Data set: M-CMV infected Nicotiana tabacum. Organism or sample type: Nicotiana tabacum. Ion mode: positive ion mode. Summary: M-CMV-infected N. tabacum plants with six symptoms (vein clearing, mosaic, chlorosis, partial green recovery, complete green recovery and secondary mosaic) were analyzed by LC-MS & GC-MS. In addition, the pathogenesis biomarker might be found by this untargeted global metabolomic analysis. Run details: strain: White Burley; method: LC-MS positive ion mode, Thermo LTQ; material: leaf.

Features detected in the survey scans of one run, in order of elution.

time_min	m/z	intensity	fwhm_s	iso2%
6.08	833.6	2.3e4	4	-
6.08	671.8	2.3e4	3	-
6.08	761.8	2.2e4	3	-
6.08	750.7	2.1e4	3	-
6.08	970.8	2.1e4	6	-
6.08	841.6	2.1e4	3	-
6.08	996.0	2.1e4	5	-
6.08	895.0	2.0e4	4	-
6.09	955.9	4.1e4	3	-
6.09	612.7	3.3e4	2	-
6.09	946.1	2.1e4	5	-
6.10	904.1	7.2e4	10	-
6.10	433.3	3.9e4	2	-
6.10	829.9	3.4e4	4	-
6.10	690.0	3.1e4	3	-
6.10	878.5	2.6e4	3	-
6.10	714.0	2.5e4	4	-
6.10	782.1	2.1e4	2	-
6.10	860.7	2.1e4	6	-
6.10	825.4	9.9e4	3	-
6.10	799.8	8.0e4	5	-
6.10	879.6	6.9e4	5	-
6.10	413.9	5.2e4	4	-
6.10	873.7	4.1e4	6	-
6.10	889.2	3.2e4	3	-
6.10	426.3	3.1e4	6	-
6.10	917.5	2.2e4	3	-
6.10	459.3	2.1e4	4	-
6.11	454.1	7.6e4	4	-
6.11	824.9	7.4e4	4	-
6.11	800.5	6.6e4	4	-
6.11	623.8	5.8e4	3	-
6.11	887.1	4.6e4	3	-
6.11	617.8	3.7e4	4	-
6.11	903.2	3.7e4	6	-
6.11	904.5	2.9e4	4	-
6.11	529.7	2.8e4	3	-
6.11	735.2	2.8e4	2	-
6.11	910.4	2.5e4	2	-
6.11	482.4	2.1e4	4	-
6.12	622.2	6.4e4	2	-
6.12	862.6	6.1e4	2	-
6.12	778.7	3.5e4	3	-
6.12	900.1	3.3e4	3	-
6.12	861.9	2.2e4	10	-
6.13	408.1	7.5e4	3	-
6.13	619.9	6.6e4	3	-
6.13	790.8	4.4e4	8	-
6.13	788.7	3.6e4	3	-
6.13	854.1	3.4e4	2	-
6.13	495.9	2.4e4	2	-
6.13	890.0	2.2e4	7	-
6.13	414.4	2.4e4	4	-
6.14	611.3	1.1e5	2	-
6.14	312.6	4.2e4	3	-
6.14	689.2	3.6e4	5	-
6.14	835.1	2.1e4	3	-
6.15	772.7	6.6e4	2	-
6.15	648.5	3.2e4	4	-
6.15	599.3	2.2e4	3	-
6.16	439.5	1.0e5	3	-
6.16	441.6	6.0e4	2	-
6.16	960.5	5.9e4	5	-
6.16	796.1	4.7e4	6	-
6.16	568.7	3.8e4	2	-
6.16	909.5	3.2e4	9	-
6.16	742.5	3.1e4	4	-
6.16	642.4	3.1e4	1	-
6.16	392.4	3.0e4	2	-
6.16	851.7	2.8e4	9	-
6.16	614.6	2.5e4	5	-
6.16	880.3	1.2e5	5	-
6.16	965.9	1.1e5	4	-
6.16	848.7	5.5e4	8	-
6.16	907.4	5.4e4	4	-
6.16	592.8	5.0e4	3	-
6.16	546.4	5.0e4	2	-
6.16	902.0	3.9e4	3	-
6.16	666.4	3.5e4	4	-
6.16	820.7	3.5e4	8	-
6.16	855.2	3.2e4	4	-
6.16	981.2	3.2e4	8	-
6.16	224.0	3.1e4	5	-
6.16	688.4	3.1e4	6	-
6.16	488.3	2.8e4	1	-
6.16	348.3	2.6e4	2	-
6.16	206.1	2.3e4	28	-
6.16	859.9	2.3e4	3	-
6.16	984.2	2.2e4	7	-
6.16	838.5	2.1e4	7	-
6.17	967.9	9.1e4	4	28
6.17	906.2	5.1e4	6	-
6.17	296.0	2.3e4	4	-
6.17	834.8	2.3e4	3	-
6.17	857.8	2.2e4	3	-
6.17	856.7	2.1e4	8	-
6.18	607.9	7.7e4	4	-
6.18	104.1	5.1e4	2	-
6.18	853.8	3.9e4	6	-
6.18	578.1	3.8e4	3	-
6.18	900.7	3.4e4	8	-
6.18	785.8	2.8e4	1	-
6.18	586.3	2.7e4	4	-
6.18	823.7	2.6e4	7	-
6.18	563.4	2.5e4	3	-
6.18	918.5	2.4e4	4	-
6.18	665.6	2.0e4	4	-
6.19	398.4	4.4e4	3	-
6.19	982.2	4.2e4	5	-
6.19	850.7	4.0e4	8	-
6.19	998.9	3.8e4	3	-
6.19	879.9	9.6e4	3	-
6.19	338.5	6.0e4	2	-
6.19	852.7	4.2e4	5	-
6.19	689.6	3.7e4	4	-
6.19	953.9	3.6e4	4	-
6.19	390.3	2.8e4	2	-
6.19	794.7	2.7e4	4	-
6.19	835.9	2.7e4	5	-
6.19	930.7	2.1e4	4	-
6.20	905.5	4.3e4	8	-
6.20	548.7	4.3e4	2	-
6.20	980.1	3.5e4	7	-
6.20	902.8	2.9e4	7	-
6.21	786.4	6.3e4	4	-
6.21	770.4	5.2e4	3	-
6.21	885.7	4.6e4	10	-
6.21	785.4	2.9e4	2	-
6.21	388.2	2.5e4	3	-
6.21	949.8	2.2e4	5	-
6.22	819.7	3.4e4	5	-
6.22	825.5	2.7e4	3	-
6.22	841.5	2.5e4	5	-
6.22	478.3	2.4e4	3	-
6.22	842.6	2.4e4	3	-
6.22	744.8	2.3e4	2	-
6.22	408.6	4.8e4	2	-
6.22	818.8	4.2e4	4	-
6.22	815.8	4.1e4	3	-
6.22	504.7	3.8e4	2	-
6.22	812.5	3.4e4	5	-
6.22	519.4	3.2e4	3	-
6.22	749.0	2.8e4	3	-
6.22	821.8	2.7e4	5	-
6.22	649.4	2.6e4	3	-
6.23	925.7	4.7e4	3	-
6.23	817.9	3.3e4	5	-
6.23	845.5	3.3e4	6	-
6.23	822.6	2.3e4	6	-
6.23	747.6	2.3e4	6	-
6.23	594.2	2.1e4	3	-
6.23	461.6	2.1e4	3	-
6.24	725.8	7.2e4	2	21
6.24	813.2	2.7e4	3	-
6.24	703.7	1.1e5	2	-
6.24	906.2	4.6e4	5	-
6.25	769.7	1.0e5	3	20
6.25	768.4	1.0e5	5	-
6.25	699.7	8.3e4	4	-
6.25	701.5	7.8e4	10	-
6.25	682.3	7.6e4	3	-
6.25	394.7	7.6e4	3	-
6.25	704.3	5.5e4	3	-
6.25	907.6	3.6e4	5	-
6.25	888.8	2.7e4	6	-
6.25	876.7	2.4e4	7	-
6.25	842.5	2.3e4	6	-
6.25	828.3	2.2e4	8	-
6.26	702.5	6.2e4	7	-
6.26	773.8	4.7e4	4	-
6.26	904.4	4.6e4	9	-
6.26	901.8	3.8e4	9	-
6.26	642.4	3.7e4	4	-
6.26	684.3	3.3e4	3	-
6.26	796.7	3.1e4	6	-
6.26	790.6	3.0e4	9	-
6.26	664.4	2.7e4	6	-
6.26	740.4	2.3e4	5	-
6.26	830.3	2.2e4	4	-
6.26	740.8	2.1e4	4	-
6.27	659.6	8.5e4	2	-
6.27	874.7	6.0e4	3	-
6.27	871.8	4.2e4	4	-
6.27	419.3	3.6e4	7	21
6.27	783.8	2.3e4	4	-
6.27	847.8	2.2e4	8	-
6.27	632.5	2.2e4	3	-
6.28	774.6	9.4e4	3	16
6.28	638.5	9.3e4	3	-
6.28	640.4	7.2e4	4	-
6.28	881.2	6.3e4	5	-
6.28	879.5	5.9e4	6	-
6.28	887.8	3.5e4	8	-
6.28	784.6	3.3e4	3	-
6.28	789.8	3.3e4	5	-
6.28	780.8	2.7e4	3	-
6.28	860.8	2.6e4	9	-
6.28	627.7	2.1e4	3	-
6.28	186.9	1.1e5	6	-
6.28	615.7	8.5e4	2	-
6.28	484.2	5.0e4	2	-
6.28	840.6	3.6e4	6	-
6.28	593.7	2.9e4	2	-
6.28	877.9	2.8e4	8	-
6.28	863.8	2.4e4	6	-
6.28	767.3	2.2e4	8	-
6.29	312.6	3.5e4	3	-
6.29	616.4	3.0e4	4	-
6.30	376.3	2.3e4	14	-
6.31	198.9	1.1e5	19	-
6.32	205.1	8.3e4	28	-
6.32	200.0	3.3e4	40	-
6.32	301.3	2.2e4	12	-
6.34	200.9	4.8e4	20	-
6.36	93.0	1.0e5	17	-
6.36	94.2	2.8e4	21	-
6.38	295.1	3.8e4	10	-
6.38	194.0	3.6e4	10	-
6.38	202.0	3.5e4	29	-
6.38	115.2	2.3e4	8	-
6.39	165.0	3.3e4	37	-
6.39	287.0	3.3e4	17	-
6.42	105.1	4.2e4	20	-
6.42	193.2	2.1e4	21	-
6.42	304.1	1.1e5	53	-
6.42	295.9	4.1e4	15	-
6.45	115.9	1.2e5	19	-
6.45	105.8	9.8e4	20	-
6.45	204.1	5.6e4	31	-
6.45	162.1	2.4e4	13	-
6.47	213.0	2.8e4	5	-
6.50	82.8	3.0e4	26	-
6.52	195.2	8.0e4	16	-
6.53	217.1	2.2e4	50	-
6.54	180.1	8.9e4	50	-
6.68	209.9	5.7e4	37	-
6.72	209.3	2.3e4	10	-
6.74	295.5	2.3e4	10	-
6.90	91.0	8.0e4	34	-
7.27	295.2	2.3e4	2	-
